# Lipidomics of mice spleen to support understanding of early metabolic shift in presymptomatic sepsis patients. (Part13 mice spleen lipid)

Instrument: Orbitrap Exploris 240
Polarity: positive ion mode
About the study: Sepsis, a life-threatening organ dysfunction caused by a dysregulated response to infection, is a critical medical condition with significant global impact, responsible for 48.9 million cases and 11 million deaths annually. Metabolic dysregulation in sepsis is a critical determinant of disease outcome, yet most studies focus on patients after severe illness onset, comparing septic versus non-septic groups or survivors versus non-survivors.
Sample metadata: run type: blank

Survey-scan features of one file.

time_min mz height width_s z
14.28 635.501 1.0e5 6 -
14.28 614.572 8.8e4 5 -
14.28 579.535 7.0e4 5 -
14.28 981.597 5.5e4 41 -
14.29 402.358 5.0e4 13 -
14.30 666.001 6.7e4 42 -
14.30 762.562 5.4e4 5 -
14.31 817.944 7.7e4 9 -
14.31 978.833 6.5e4 32 -
14.31 701.860 5.7e4 8 -
14.31 726.533 5.3e4 5 -
14.31 770.650 5.2e4 18 -
14.32 1006.864 7.7e4 11 1
14.32 955.759 6.6e4 13 1
14.32 779.587 6.4e4 17 -
14.32 952.812 6.0e4 5 -
14.32 659.481 5.8e4 24 -
14.33 301.141 8.5e4 50 -
14.33 357.927 5.1e4 14 -
14.34 1130.291 1.1e5 6 1
14.34 687.509 6.8e4 15 -
14.35 469.296 6.5e4 10 -
14.35 487.393 5.4e4 4 -
14.37 559.554 9.6e4 3 -
14.37 834.616 7.1e4 5 -
14.37 753.429 7.0e4 3 -
14.38 758.383 1.9e5 3 -
14.38 832.606 5.8e4 13 -
14.38 840.728 5.6e4 7 -
14.38 820.602 5.0e4 11 -
14.39 784.665 1.3e5 9 -
14.39 604.456 5.9e4 9 -
14.39 719.533 5.9e4 7 -
14.39 721.207 5.8e4 37 -
14.40 1040.632 6.8e4 42 -
14.40 817.944 6.4e4 26 -
14.40 749.548 5.1e4 5 -
14.41 661.538 1.4e5 15 1
14.41 812.697 6.7e4 24 -
14.41 754.656 6.6e4 32 -
14.41 653.408 5.6e4 11 -
14.41 624.138 5.3e4 7 -
14.41 1084.307 5.2e4 3 -
14.41 788.577 5.2e4 16 -
14.41 830.610 4.9e4 11 -
14.41 685.617 4.9e4 8 -
14.42 712.645 1.5e5 16 1
14.42 677.512 8.4e4 13 -
14.42 785.670 7.1e4 12 -
14.42 607.459 6.6e4 11 -
14.42 818.593 5.8e4 23 -
14.42 1068.646 5.1e4 5 -
14.42 817.277 4.8e4 4 -
14.43 698.630 7.2e4 8 -
14.44 636.676 6.0e4 9 -
14.45 869.646 6.7e4 14 -
14.45 1043.272 5.5e4 29 2
14.45 848.626 5.2e4 7 -
14.45 898.668 4.8e4 5 -
14.47 1424.446 1.6e5 5 -
14.47 837.291 6.3e4 23 -
14.47 612.163 6.2e4 32 -
14.47 652.671 5.4e4 33 -
14.47 1035.681 5.1e4 17 -
14.48 1411.413 9.4e4 5 1
14.48 772.568 7.4e4 15 -
14.48 782.687 5.8e4 28 -
14.48 687.508 5.7e4 6 -
14.48 1398.407 5.6e4 3 -
14.48 875.986 5.5e4 11 -
14.48 636.981 5.5e4 21 -
14.48 584.358 5.0e4 5 -
14.48 684.651 5.0e4 3 -
14.48 910.662 4.8e4 10 -
14.50 304.896 1.1e5 211 -
14.50 225.043 5.3e4 45 -
14.50 549.918 4.8e4 7 -
14.51 1014.252 6.7e4 52 -
14.51 615.455 5.9e4 10 -
14.51 745.456 4.8e4 17 -
14.52 281.052 5.6e4 31 -
14.53 491.309 6.5e4 39 -
14.53 661.496 5.8e4 16 -
14.53 601.374 4.9e4 24 -
14.54 767.563 5.7e4 13 -
14.55 796.579 7.3e4 26 -
14.55 856.636 5.7e4 16 -
14.56 1205.314 1.1e5 11 1
14.56 681.845 6.9e4 22 -
14.58 962.322 2.2e5 3 1
14.58 948.285 9.7e4 3 1
14.58 947.286 7.1e4 3 -
14.58 623.804 6.4e4 4 -
14.58 777.574 6.3e4 25 -
14.58 573.359 5.9e4 25 -
14.58 1041.634 5.9e4 7 -
14.59 604.456 6.2e4 3 -
14.59 477.302 5.1e4 23 -
14.59 672.241 5.0e4 23 -
14.59 894.999 4.9e4 6 -
14.60 926.687 9.2e4 16 -
14.61 1246.433 6.9e4 4 -
14.62 779.239 6.3e4 6 -
14.62 820.601 5.9e4 19 -
14.62 672.491 5.7e4 33 -
14.63 773.626 6.7e4 17 -
14.63 659.481 6.1e4 10 -
14.63 821.603 5.8e4 19 -
14.63 653.408 5.2e4 15 -
14.64 824.733 7.4e4 10 -
14.64 1207.311 5.8e4 11 -
14.65 745.547 7.1e4 9 -
14.66 687.508 5.4e4 17 -
14.66 856.305 5.0e4 17 -
14.68 914.347 5.3e4 15 -
14.68 797.928 5.3e4 15 -
14.68 595.372 4.9e4 15 -
14.69 757.556 6.2e4 8 -
14.69 890.649 5.0e4 8 -
14.69 551.345 4.9e4 33 -
14.69 1485.432 4.9e4 7 -
14.69 287.200 4.9e4 11 -
14.70 638.692 1.1e5 6 1
14.70 782.582 6.3e4 30 -
14.70 1498.463 6.0e4 3 1
14.70 803.588 5.6e4 13 -
14.71 565.603 8.1e4 5 -
14.71 636.980 5.1e4 7 -
14.72 776.574 6.3e4 15 2
14.72 604.791 5.6e4 7 -
14.72 469.296 5.4e4 21 -
14.72 869.648 5.1e4 14 -
14.73 414.868 5.6e4 19 -
14.74 769.674 5.5e4 13 -
14.74 779.249 5.0e4 9 -
14.75 701.860 6.0e4 27 -
14.75 879.644 5.7e4 5 -
14.78 910.664 5.5e4 14 -
14.79 846.293 1.8e5 4 1
14.79 607.566 6.5e4 7 -
14.79 714.531 5.3e4 4 -
14.80 642.603 1.1e5 6 1
14.80 663.531 8.2e4 7 1
14.80 615.454 5.1e4 15 -
14.81 1279.334 7.9e4 4 -
14.81 1278.334 4.9e4 4 -
14.81 477.302 4.8e4 7 -
14.82 812.696 9.7e4 7 1
14.82 795.583 7.1e4 5 -
14.82 1281.332 4.9e4 3 -
14.83 273.167 5.9e4 44 -
14.85 913.748 1.4e5 5 1
14.85 571.461 7.9e4 79 -
14.85 762.562 7.4e4 26 -
14.85 662.498 7.4e4 33 -
14.85 607.459 5.6e4 20 -
14.85 1062.780 5.2e4 23 -
14.85 620.531 5.1e4 8 -
14.86 1262.393 2.0e5 4 1
14.86 908.791 1.6e5 16 1
14.86 786.415 1.3e5 3 -
14.86 964.853 1.2e5 8 1
14.86 631.393 6.8e4 11 -
14.86 772.568 6.2e4 3 -
14.86 487.393 5.1e4 21 -
14.86 936.824 5.0e4 5 -
14.88 587.585 1.8e5 3 -
14.88 820.601 5.6e4 5 -
14.90 689.569 1.9e5 7 1
14.90 1023.303 1.6e5 4 -
14.90 740.676 1.5e5 18 1
14.90 690.499 8.0e4 49 -
14.90 880.761 6.4e4 5 -
14.90 579.362 5.9e4 29 -
14.90 464.431 5.7e4 17 -
14.90 703.507 5.5e4 6 -
14.90 480.426 4.9e4 23 -
14.91 1022.304 1.3e5 3 -
14.91 1021.305 1.0e5 3 -
14.91 726.661 8.6e4 21 -
14.91 879.821 8.5e4 3 -
14.91 840.625 7.6e4 35 -
14.91 869.147 7.5e4 22 -
14.91 705.544 7.1e4 13 -
14.91 797.929 5.0e4 5 -
14.92 659.481 6.6e4 15 -
14.93 535.335 9.2e4 16 -
14.93 768.671 8.4e4 3 -
14.93 587.868 8.2e4 11 -
14.93 656.495 6.9e4 10 -
14.93 601.471 6.7e4 12 -
14.93 327.008 5.2e4 69 -
14.94 703.215 1.9e5 11 -
14.94 564.359 1.7e5 5 -
14.94 878.816 1.5e5 9 -
14.94 720.538 1.5e5 12 -
14.94 805.492 1.2e5 9 -
14.94 210.110 1.1e5 5 -
14.94 662.833 1.1e5 29 -
14.94 778.583 1.1e5 13 3
14.94 363.311 1.0e5 5 -
14.94 681.846 1.0e5 6 -
14.94 1043.271 9.0e4 10 -
14.94 789.572 8.4e4 19 -
14.94 312.362 8.3e4 46 -
14.94 212.143 8.1e4 46 -
14.94 469.393 7.8e4 21 -
14.94 485.388 7.3e4 17 -
14.94 745.456 5.7e4 15 -
14.95 424.363 1.7e5 177 -
14.95 818.597 1.5e5 5 -
14.95 777.574 1.3e5 9 -
14.95 642.479 1.2e5 14 -
14.95 798.263 1.2e5 15 -
14.95 850.622 1.1e5 5 -
14.95 499.314 9.9e4 12 2
14.95 837.290 9.8e4 6 -
14.95 1007.725 9.6e4 12 -
14.95 712.684 8.9e4 4 -
14.95 227.451 8.7e4 5 -
14.95 557.348 8.5e4 16 2
14.95 746.562 8.2e4 16 -
14.95 612.375 7.7e4 57 -
14.95 389.112 7.5e4 59 -
14.95 256.300 5.0e4 19 -
14.95 257.197 4.9e4 21 -
14.96 782.081 1.8e5 10 -
14.96 716.520 1.3e5 6 -
14.96 513.322 1.3e5 7 -
14.96 740.221 1.3e5 19 3
14.96 847.291 1.2e5 6 -
14.96 701.194 1.0e5 8 -
14.96 730.534 1.0e5 7 -
14.96 636.479 9.9e4 14 2
14.96 637.469 8.6e4 27 -
14.96 556.174 8.5e4 169 -
14.96 469.295 8.3e4 6 -
14.96 631.895 7.2e4 5 -
14.96 749.548 6.8e4 27 -
14.96 329.005 5.9e4 46 -
14.96 559.424 5.7e4 8 -
14.97 203.086 2.2e5 13 -
14.97 811.101 1.7e5 7 -
14.97 759.568 1.6e5 7 -
14.97 743.634 1.3e5 5 -
14.97 751.556 1.2e5 9 -
14.97 820.500 1.2e5 50 -
14.97 817.608 1.1e5 7 -
14.97 897.666 1.0e5 15 2
14.97 284.331 9.1e4 115 -
14.97 450.415 8.9e4 9 -
14.97 521.829 8.5e4 11 -
14.97 643.151 8.1e4 28 -
14.97 220.039 7.8e4 83 -
14.97 643.819 7.1e4 8 -
14.97 380.337 7.0e4 97 -
14.97 852.250 6.8e4 15 -
14.97 497.424 6.8e4 16 -
14.97 584.438 6.3e4 75 -
14.97 446.296 5.2e4 6 -
14.98 656.401 1.1e5 35 -
14.98 251.047 9.5e4 44 -
14.98 779.240 9.3e4 8 -
14.98 869.647 9.0e4 7 -
14.98 201.008 8.1e4 15 -
14.98 600.556 7.7e4 15 -
14.98 615.487 6.9e4 5 -
14.98 477.302 5.9e4 9 -
14.98 372.244 5.4e4 5 -
14.98 346.880 4.8e4 12 -
15.00 832.505 1.2e5 11 -
15.00 565.354 1.2e5 33 -
15.00 305.912 8.7e4 102 -
15.00 933.693 8.5e4 6 -
15.01 543.842 1.0e5 9 -
15.01 733.548 9.7e4 17 -
15.01 718.530 7.5e4 9 -
15.02 424.897 1.0e5 31 -
15.02 672.491 9.6e4 12 -
15.02 972.720 6.1e4 4 -
15.02 628.465 5.5e4 13 -
15.03 788.579 9.0e4 11 -
15.03 614.409 6.8e4 112 -
15.03 674.504 6.4e4 15 -
15.03 734.527 5.5e4 5 -
15.04 759.902 9.1e4 6 -
15.04 659.480 7.5e4 11 -
15.04 300.202 6.2e4 3 -
15.04 568.348 4.9e4 5 -
15.04 807.592 4.9e4 5 -
15.05 786.575 1.2e5 8 -
15.05 527.435 9.9e4 36 -
15.05 964.852 8.4e4 5 -
15.05 305.303 7.7e4 12 -
15.05 609.882 6.8e4 11 -
15.05 604.791 6.5e4 13 -
15.05 775.567 5.9e4 4 -
15.05 579.362 5.4e4 8 -
15.06 791.588 7.4e4 10 -
15.06 321.264 6.8e4 79 -
15.07 856.306 8.4e4 26 -
15.07 1024.620 6.2e4 9 -
15.07 418.880 6.0e4 36 -
15.07 571.430 5.6e4 21 -
15.07 653.407 5.1e4 4 -
15.07 541.450 5.0e4 7 -
15.08 1336.412 1.3e5 5 -
15.08 731.535 1.0e5 33 -
15.08 608.385 8.6e4 82 -
15.08 549.507 6.2e4 5 -
15.08 236.168 6.0e4 11 -
15.08 797.929 6.0e4 9 -
15.08 695.524 5.1e4 6 -
15.09 1337.412 1.7e5 5 1
15.09 309.227 6.6e4 52 -
15.09 466.373 6.3e4 5 -
15.11 743.545 1.0e5 6 -
15.11 425.914 6.7e4 52 -
15.11 981.597 6.6e4 19 -
15.11 379.013 5.5e4 10 -
15.11 494.442 5.2e4 11 -
15.12 920.312 1.7e5 5 1
15.12 927.189 8.3e4 112 -
15.12 717.441 7.5e4 52 -
15.12 851.251 5.3e4 7 -
15.12 371.163 4.9e4 5 -
15.13 696.686 1.3e5 6 -
15.13 782.583 7.0e4 36 -
15.13 663.533 5.4e4 7 -
15.13 598.222 5.3e4 13 -
15.13 298.347 4.8e4 10 -
15.14 956.708 7.4e4 7 -
15.14 413.266 6.2e4 6 -
15.14 447.346 6.0e4 48 -
15.14 624.236 5.9e4 7 -
15.15 716.520 8.4e4 9 -
15.15 607.960 6.4e4 5 -
15.15 817.276 6.3e4 5 -
15.15 1043.770 6.2e4 11 -
15.15 714.525 4.8e4 8 -
15.16 875.651 9.4e4 16 -
15.16 565.855 8.7e4 41 -
15.16 835.616 8.3e4 13 -
15.16 746.561 6.8e4 71 -
15.16 775.565 6.5e4 4 -
15.16 953.581 6.5e4 45 -
15.16 540.411 6.2e4 52 -
15.16 241.204 6.1e4 11 -
15.16 652.708 5.5e4 3 -
15.16 852.766 5.0e4 10 -
15.16 710.519 4.9e4 3 -
15.17 760.225 9.3e4 9 -
15.17 850.251 9.0e4 31 -
15.17 624.138 8.9e4 15 -
15.17 355.070 8.0e4 57 -
15.17 573.359 6.9e4 32 -
15.17 690.573 5.7e4 9 -
15.17 698.629 5.6e4 5 -
15.17 746.259 5.5e4 5 -
15.17 436.400 5.4e4 16 -
15.17 833.508 5.2e4 10 -
15.17 464.431 5.0e4 7 -
15.17 803.921 4.9e4 7 -
15.17 227.450 4.8e4 12 -
15.18 1095.324 2.0e5 3 -
15.18 836.619 8.9e4 6 -
15.18 666.000 8.2e4 9 -
15.18 681.846 7.6e4 32 -
15.18 865.529 6.1e4 56 -
15.18 920.558 6.0e4 42 -
15.18 734.526 5.7e4 5 -
15.18 242.925 5.4e4 49 -
15.18 551.345 5.2e4 6 -
15.18 535.836 5.1e4 9 -
15.18 291.253 5.1e4 17 -
15.19 753.062 9.9e4 6 -
15.19 789.575 9.5e4 22 -
15.19 521.829 8.5e4 9 -
15.19 329.005 6.4e4 15 -
15.19 578.437 6.4e4 9 -
15.19 1043.273 5.9e4 7 -
15.19 298.083 5.9e4 50 -
15.19 585.444 5.7e4 11 -
15.19 534.283 5.2e4 18 -
15.19 1101.814 5.2e4 7 -
15.19 497.424 5.1e4 12 -
15.19 527.403 4.9e4 5 -
15.21 806.593 9.9e4 8 -
15.21 955.707 7.3e4 30 -
15.21 777.572 7.2e4 11 -
15.21 294.939 5.8e4 7 -
15.21 371.163 5.6e4 41 -
15.21 851.252 5.0e4 23 -
15.22 721.208 8.1e4 9 -
15.22 363.311 6.0e4 78 -
15.22 257.197 5.8e4 15 -
15.23 772.566 1.1e5 8 -
15.23 992.884 8.4e4 9 1
15.23 661.495 7.7e4 15 -
15.23 704.780 7.3e4 8 -
